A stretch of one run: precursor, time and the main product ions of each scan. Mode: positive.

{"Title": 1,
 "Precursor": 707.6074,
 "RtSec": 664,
 "masses": [707.607, 705.589, 705.532, 365.110, 184.074],
 "heights": [100.0, 1.3, 0.6, 1.0, 1.3]}

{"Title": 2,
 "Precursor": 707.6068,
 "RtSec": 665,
 "masses": [707.607, 705.593, 365.106],
 "heights": [100.0, 4.3, 1.0]}

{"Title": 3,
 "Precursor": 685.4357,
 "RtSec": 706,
 "masses": [685.437],
 "heights": [100.0]}

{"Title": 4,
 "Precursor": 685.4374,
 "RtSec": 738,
 "masses": [685.436, 237.980],
 "heights": [100.0, 4.5]}

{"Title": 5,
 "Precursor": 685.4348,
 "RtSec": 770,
 "masses": [685.438, 683.432, 173.988],
 "heights": [100.0, 4.2, 5.7]}

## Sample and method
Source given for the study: food metagenome
Instrument: maXis
Sample: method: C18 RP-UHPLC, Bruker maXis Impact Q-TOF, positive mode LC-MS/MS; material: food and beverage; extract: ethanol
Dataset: Global Foodomics dataset 3500
